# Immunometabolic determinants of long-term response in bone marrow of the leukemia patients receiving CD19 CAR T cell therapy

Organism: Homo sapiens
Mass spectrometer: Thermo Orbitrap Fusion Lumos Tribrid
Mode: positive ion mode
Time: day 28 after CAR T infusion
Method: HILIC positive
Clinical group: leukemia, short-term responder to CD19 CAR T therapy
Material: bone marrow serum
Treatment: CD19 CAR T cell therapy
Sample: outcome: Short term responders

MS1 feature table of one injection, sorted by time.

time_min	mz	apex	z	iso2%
11.06	185.021	2.1e5	-	-
11.07	201.026	2.6e5	-	-
11.08	126.136	9.6e5	-	-
11.09	315.964	4.5e5	-	-
11.12	199.999	2.6e5	-	-
11.12	298.995	1.9e5	-	-
11.13	262.982	1.5e6	-	-
11.13	313.964	3.6e5	1	-
11.13	218.034	2.7e5	-	-
11.13	344.985	2.5e5	-	-
11.13	140.008	2.2e5	-	-
11.13	159.008	1.9e5	-	-
11.14	125.107	7.2e5	-	-
11.15	126.136	9.1e5	-	-
11.15	139.988	6.5e5	-	-
11.19	97.991	8.2e5	-	-
11.19	354.940	2.3e5	-	-
11.21	200.034	1.8e5	-	-
11.22	139.988	6.6e5	-	-
11.22	125.107	6.3e5	-	-
11.22	222.005	3.2e5	-	-
11.22	139.018	3.1e5	-	-
11.22	272.937	1.9e5	-	-
11.23	141.005	6.1e5	-	-
11.24	140.007	2.0e5	-	-
11.26	125.107	5.8e5	-	-
11.27	126.136	9.3e5	-	-
11.28	104.992	6.9e5	-	-
11.32	80.131	6.5e5	-	-
11.34	125.107	7.0e5	-	-
11.34	83.060	5.4e5	-	-
11.38	97.991	7.0e5	-	-
11.38	196.951	3.4e5	-	-
11.46	217.105	2.1e6	1	-
11.46	173.079	2.0e6	-	-
11.46	125.107	6.9e5	-	-
11.46	245.100	3.2e5	-	-
11.46	201.073	2.7e5	-	-
11.46	215.089	1.8e5	-	-
11.47	74.096	6.9e5	-	-
11.47	196.126	3.5e5	-	-
11.47	391.285	2.7e5	-	-
11.48	239.149	8.9e5	-	-
11.48	118.086	3.5e5	-	-
11.48	96.044	1.8e5	-	-
11.48	309.992	1.8e5	-	-
11.49	139.988	5.1e5	-	-
11.50	104.992	7.0e5	-	-
11.51	87.044	2.5e5	-	-
11.52	126.136	1.0e6	-	-
11.52	133.086	2.4e5	-	-
11.53	125.107	7.6e5	-	-
11.54	261.131	2.8e5	-	-
11.54	139.018	2.4e5	-	-
11.55	168.123	3.6e5	-	-
11.58	227.201	2.1e5	-	-
11.59	139.988	5.2e5	-	-
11.59	283.225	2.7e5	-	-
11.60	126.091	5.7e5	1	-
11.61	125.107	6.6e5	-	-
11.62	261.243	2.2e5	-	-
11.62	278.954	2.1e5	-	-
11.62	268.139	1.8e5	-	-
11.63	352.306	4.2e5	-	-
11.63	274.274	2.3e5	-	-
11.64	336.311	2.3e5	1	-
11.64	256.176	2.2e5	-	-
11.67	319.284	2.2e5	-	-
11.67	149.023	2.0e5	-	-
11.68	151.097	2.0e6	-	-
11.68	126.136	9.9e5	-	-
11.68	308.280	6.4e5	-	-
11.68	240.144	3.3e5	-	-
11.68	149.060	2.2e5	-	-
11.68	269.210	2.0e5	-	-
11.69	131.070	1.8e5	-	-
11.70	291.253	8.3e5	1	-
11.71	371.316	2.7e5	-	-
11.72	284.171	2.5e5	-	-
11.74	223.118	4.9e5	-	-
11.74	89.060	4.5e5	-	-
11.83	126.136	9.9e5	-	-
11.86	118.086	3.3e5	-	-
12.10	663.454	7.2e5	1	13
12.11	680.480	2.4e5	-	-
12.19	241.023	4.3e5	-	-
12.20	126.136	8.2e5	-	-
12.21	118.086	3.3e5	-	-
12.23	124.087	3.3e5	-	-
12.24	126.136	8.6e5	-	-
12.25	74.096	6.8e5	-	-
12.25	80.131	5.7e5	-	-
12.25	83.060	5.3e5	-	-
12.30	80.131	5.3e5	-	-
12.31	74.096	7.2e5	-	-
12.37	83.060	5.4e5	-	-
12.38	118.086	3.2e5	-	-
12.39	236.998	3.1e5	-	-
12.44	74.096	7.4e5	-	-
12.50	124.087	3.8e5	-	-
12.51	83.060	5.5e5	-	-
12.59	124.087	4.5e5	-	-
12.64	126.136	7.8e5	-	-
12.65	74.096	8.6e5	-	-
12.68	83.060	5.7e5	-	-
12.69	126.136	8.1e5	-	-
12.73	124.087	4.9e5	1	-
12.74	104.107	4.8e5	-	-
12.76	80.131	5.4e5	-	-
12.76	408.309	2.5e5	-	-
12.78	83.060	6.2e5	-	-
12.83	74.096	8.7e5	-	-
12.85	80.131	5.8e5	-	-
12.85	144.982	3.9e5	-	-
12.85	162.907	3.9e5	-	-
12.88	126.136	8.2e5	-	-
12.91	124.087	4.6e5	1	-
12.92	74.096	8.3e5	-	-
12.92	83.060	6.4e5	-	-
12.92	104.107	4.5e5	-	-
12.94	80.131	5.6e5	-	-
12.96	126.136	8.8e5	-	-
12.97	122.096	3.4e5	-	-
12.98	74.096	8.9e5	-	-
13.03	124.087	4.9e5	-	-
13.05	80.131	5.5e5	-	-
13.06	124.087	4.9e5	-	-
13.09	104.107	6.0e5	-	-
13.10	126.136	8.4e5	-	-
13.10	124.087	5.5e5	-	-
13.14	83.060	6.6e5	-	-
13.15	126.136	8.2e5	-	-
13.17	122.096	3.7e5	-	-
13.22	74.096	9.8e5	-	-
13.26	264.146	2.1e5	-	-
13.29	104.107	3.8e5	-	-
13.34	74.096	1.0e6	-	-
13.34	104.107	7.1e5	-	-
13.34	268.998	4.0e5	-	-
13.34	186.995	2.2e5	-	-
13.35	83.060	8.3e5	-	-
13.35	126.136	7.7e5	-	-
13.41	124.087	6.2e5	-	-
13.42	104.107	7.1e5	-	-
13.44	126.136	7.6e5	-	-
13.47	126.136	7.8e5	-	-
13.47	114.091	4.1e5	-	-
13.51	124.087	6.2e5	-	-
13.51	83.060	8.4e5	-	-
13.52	114.091	4.4e5	-	-
13.52	122.096	4.3e5	-	-
13.56	74.096	1.0e6	-	-
13.57	80.131	5.3e5	-	-
13.61	104.107	7.7e5	-	-
13.64	266.173	3.1e5	-	-
13.66	114.091	4.0e5	-	-
13.67	122.096	4.5e5	-	-
13.68	83.060	8.9e5	-	-
13.69	126.136	8.1e5	-	-
13.69	124.087	6.8e5	-	-
13.72	83.060	8.8e5	-	-
13.72	124.087	6.6e5	-	-
13.78	74.096	1.1e6	-	-
13.78	104.107	8.3e5	-	-
13.78	124.087	7.1e5	-	-
13.78	122.096	4.7e5	-	-
13.78	114.091	4.6e5	-	-
13.79	178.290	2.2e5	-	-
13.83	81.045	4.4e5	-	-
13.83	186.995	1.8e5	-	-
13.85	126.136	7.7e5	-	-
13.86	122.096	5.0e5	-	-
13.88	104.107	1.0e6	-	-
13.88	186.995	2.2e5	-	-
13.95	74.096	1.2e6	-	-
13.95	124.087	7.3e5	-	-
13.96	83.060	9.4e5	-	-
13.99	114.091	4.8e5	-	-
14.01	104.107	5.7e5	-	-
14.02	126.136	7.6e5	-	-
14.02	124.087	7.0e5	-	-
14.02	80.131	5.3e5	-	-
14.03	74.096	1.1e6	-	-
14.08	124.087	8.0e5	-	-
14.08	104.107	6.6e5	-	-
14.08	178.287	2.4e5	-	-
14.09	126.136	6.8e5	-	-
14.11	74.096	1.1e6	-	-
14.12	83.060	1.0e6	-	-
14.14	126.136	7.4e5	1	-
14.14	80.131	4.6e5	-	-
14.18	104.107	6.8e5	-	-
14.18	122.096	5.2e5	-	-
14.20	126.136	6.8e5	-	-
14.24	74.096	1.1e6	-	-
14.26	104.107	9.2e5	1	-
14.26	126.136	6.4e5	-	-
14.27	186.995	2.2e5	-	-
14.29	83.060	1.1e6	-	-
14.29	124.087	8.5e5	-	-
